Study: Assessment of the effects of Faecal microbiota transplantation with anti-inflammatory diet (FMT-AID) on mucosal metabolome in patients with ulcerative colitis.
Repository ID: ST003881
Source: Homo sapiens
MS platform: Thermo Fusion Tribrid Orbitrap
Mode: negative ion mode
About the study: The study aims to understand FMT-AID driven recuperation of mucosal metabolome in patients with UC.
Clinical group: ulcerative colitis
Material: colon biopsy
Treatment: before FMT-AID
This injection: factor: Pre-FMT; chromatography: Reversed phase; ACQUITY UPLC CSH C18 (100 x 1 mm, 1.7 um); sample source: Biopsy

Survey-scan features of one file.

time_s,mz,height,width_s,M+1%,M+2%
637,453.2625,9.8e3,7,-,-
637,100.9223,9.0e3,34,-,-
639,474.2628,1.1e5,9,25,-
639,360.1607,8.2e4,9,-,-
639,336.1099,6.1e4,12,-,-
639,377.2731,4.7e4,78,19,-
639,437.2911,3.5e4,9,-,-
639,355.3219,3.4e4,14,-,-
639,264.8370,2.8e4,7,-,-
639,626.5369,2.1e4,18,-,-
639,329.2699,1.6e4,9,-,-
639,148.9389,1.2e4,34,-,-
639,585.5192,8.8e3,11,-,-
641,554.4792,9.8e4,23,36,-
641,669.4597,4.6e4,30,21,-
641,372.3122,3.0e4,12,-,-
641,750.5291,2.5e4,52,-,-
641,566.3471,1.8e4,57,-,-
642,518.2501,2.3e4,11,-,-
642,325.1954,1.5e4,21,-,-
644,333.1841,2.4e4,7,-,-
644,500.2984,1.7e4,12,-,-
644,297.1628,1.1e4,37,-,-
644,405.2412,8.9e3,64,-,-
646,668.4567,1.0e5,27,-,-
646,568.2660,7.8e4,11,29,-
646,243.1967,7.8e4,9,-,-
646,395.2440,2.5e4,9,-,-
646,284.2234,2.3e4,9,-,-
646,600.2039,2.2e4,11,-,-
646,303.2003,2.0e4,119,-,-
646,239.0597,1.9e4,20,-,-
646,503.2652,1.9e4,34,-,-
646,384.1611,1.7e4,16,-,-
646,544.4505,1.6e4,50,-,-
646,592.2657,1.5e4,14,-,-
646,640.4255,1.0e4,16,-,-
648,526.3150,9.8e4,9,-,-
648,275.1689,9.7e4,112,-,-
648,599.5008,7.0e4,27,33,-
648,418.2447,5.2e4,125,-,-
648,317.2124,5.1e4,9,-,-
648,403.1638,2.3e4,16,-,-
648,398.2701,2.0e4,68,-,-
648,311.1795,1.7e4,52,-,-
648,709.4080,1.4e4,11,-,-
648,594.3963,1.3e4,7,-,-
648,325.1202,1.2e4,69,-,-
648,404.2655,9.8e3,12,-,-
648,311.1086,9.7e3,50,-,-
648,412.9666,9.6e3,32,-,-
648,183.0299,9.5e3,27,-,-
648,102.9377,9.1e3,21,-,-
648,287.1501,8.5e3,11,-,-
648,309.1017,8.0e3,20,-,-
650,355.1584,8.4e4,14,13,-
650,442.1666,6.9e4,14,18,-
650,584.5167,6.1e4,28,-,-
650,438.2628,4.8e4,11,-,-
650,267.1439,4.0e4,130,-,-
650,323.1688,2.9e4,82,-,-
650,367.2314,2.5e4,75,-,-
650,381.2471,2.4e4,76,-,-
650,249.1532,2.1e4,62,-,-
650,400.1562,1.7e4,11,-,-
650,535.3101,1.5e4,102,-,-
650,395.2630,1.4e4,76,-,-
650,130.9287,1.3e4,11,-,-
650,269.1314,1.2e4,78,-,-
650,126.0307,1.1e4,36,-,-
650,405.1741,1.1e4,7,-,-
650,424.2555,1.0e4,50,-,-
650,180.0302,8.1e3,18,-,-
651,447.3329,9.1e4,12,28,-
651,766.5401,6.8e4,105,-,-
651,299.2230,5.5e4,14,-,-
651,509.3962,4.9e4,7,-,-
651,612.3312,3.7e4,7,-,-
651,91.0128,3.4e4,30,-,-
651,301.2386,2.7e4,14,-,-
651,496.3412,1.8e4,9,-,-
651,339.1736,1.7e4,100,-,-
651,325.2482,1.3e4,112,-,-
651,321.2203,1.2e4,80,-,-
651,321.2112,1.0e4,68,-,-
651,339.2118,9.5e3,14,-,-
651,118.9326,9.0e3,11,-,-
653,529.2809,1.0e5,7,29,-
653,473.2828,1.0e5,103,-,-
653,711.4231,9.4e4,9,46,-
653,333.2206,7.6e4,11,20,33
653,746.5138,3.9e4,85,59,-
653,632.3187,3.6e4,7,-,-
653,367.2467,1.8e4,7,-,-
653,325.1957,1.7e4,20,-,-
653,437.3038,1.5e4,16,-,-
655,489.2861,5.2e4,18,28,-
657,727.4183,5.8e4,7,51,-
657,295.2281,4.6e4,11,-,-
657,544.2666,4.5e4,11,-,-
657,335.2636,2.7e4,100,-,-
657,402.2496,1.3e4,68,-,-
657,351.1866,1.2e4,9,-,-
657,409.2722,9.8e3,7,-,-
657,227.1290,9.7e3,28,-,-
657,333.2447,9.5e3,69,-,-
658,403.3067,1.1e5,12,-,-
658,477.3434,8.2e4,14,26,-
658,552.3309,7.6e4,9,31,-
658,725.4022,3.4e4,9,-,-
658,467.3143,1.3e4,41,-,-
658,185.1183,1.3e4,73,-,-
658,515.2812,1.2e4,84,-,-
658,436.2840,9.2e3,11,-,-
658,399.2308,7.5e3,30,-,-
660,383.1896,1.9e4,16,-,-
660,593.4791,1.8e4,41,-,-
660,169.0869,1.0e4,80,-,-
660,777.5486,1.0e4,14,-,-
660,556.3314,9.8e3,14,-,-
660,310.1781,8.8e3,20,-,-
660,555.2729,8.0e3,18,-,-
662,466.3304,8.9e4,12,26,-
662,299.0312,6.9e4,57,-,-
662,614.3466,6.8e4,9,-,-
662,767.5434,3.3e4,100,-,-
662,742.5404,3.2e4,116,-,-
662,434.2679,2.2e4,7,-,-
662,507.3120,1.9e4,11,-,-
662,329.2700,1.1e4,16,-,-
662,499.3090,1.1e4,27,-,-
662,788.5800,9.0e3,11,-,-
662,250.1452,8.7e3,11,-,-
662,601.3264,7.9e3,14,-,-
662,769.5031,7.6e3,25,-,-
664,514.2786,6.3e4,123,-,-
664,788.5456,4.4e4,110,53,-
664,283.2644,3.7e4,27,-,-
664,257.2124,2.9e4,14,-,-
664,325.2385,2.7e4,7,-,-
664,470.1977,2.1e4,14,-,-
664,719.5349,1.8e4,16,-,-
664,503.2656,1.6e4,11,-,-
664,251.0926,1.5e4,103,-,-
664,594.2820,1.3e4,12,-,-
664,297.1628,1.1e4,27,-,-
664,807.5853,1.0e4,21,-,-
664,832.6015,1.0e4,12,-,-
666,480.3099,5.4e4,9,24,-
666,540.3554,5.0e4,7,-,-
666,626.2769,3.3e4,7,-,-
666,391.2889,2.8e4,41,-,-
666,532.2989,2.4e4,7,-,-
666,490.3303,2.4e4,16,-,-
666,377.2465,2.0e4,114,-,-
666,612.2618,2.0e4,7,-,-
666,771.5191,1.4e4,76,-,-
666,617.4176,1.4e4,9,-,-
666,333.2684,1.0e4,66,-,-
666,242.1763,7.9e3,14,-,-
667,530.3021,8.1e4,12,-,-
667,422.2680,3.3e4,9,-,-
667,91.0131,3.2e4,37,-,-
667,453.2626,1.2e4,59,-,-
669,520.2660,8.8e4,9,26,-
669,271.2281,7.9e4,9,-,-
669,653.4064,5.3e4,9,-,-
669,552.2039,3.0e4,7,-,-
669,313.2751,1.8e4,7,-,-
669,512.2993,1.4e4,11,-,-
669,457.3174,1.2e4,14,-,-
671,513.3223,6.5e4,9,37,-
671,468.1826,1.8e4,11,-,-
673,281.2488,1.0e5,14,19,-
673,423.2519,3.6e4,121,-,-
673,474.2862,3.2e4,105,-,-
673,581.2549,1.6e4,11,-,-
673,465.2980,1.0e4,27,-,-
673,749.5827,1.0e4,41,-,-
673,429.1797,9.4e3,9,-,-
673,114.0559,7.0e3,16,-,-
674,419.2570,1.1e5,126,-,-
674,518.3617,9.6e4,21,30,-
674,449.2676,7.9e4,121,25,-
674,381.1741,4.0e4,11,-,-
674,740.5243,3.8e4,50,42,-
674,716.5242,3.1e4,94,51,-
674,698.5136,2.9e4,110,44,-
674,764.5243,2.3e4,57,48,-
674,299.2018,2.3e4,11,-,-
674,736.5295,2.2e4,41,52,-
674,435.2881,1.8e4,98,-,-
674,792.5560,1.8e4,20,-,-
674,321.2436,1.7e4,14,-,-
674,276.1721,1.6e4,117,-,-
674,773.5343,1.5e4,57,-,-
674,182.0458,1.2e4,141,-,-
674,355.2644,1.0e4,7,-,-
674,130.9411,9.9e3,18,-,-
674,557.4580,9.8e3,25,-,-
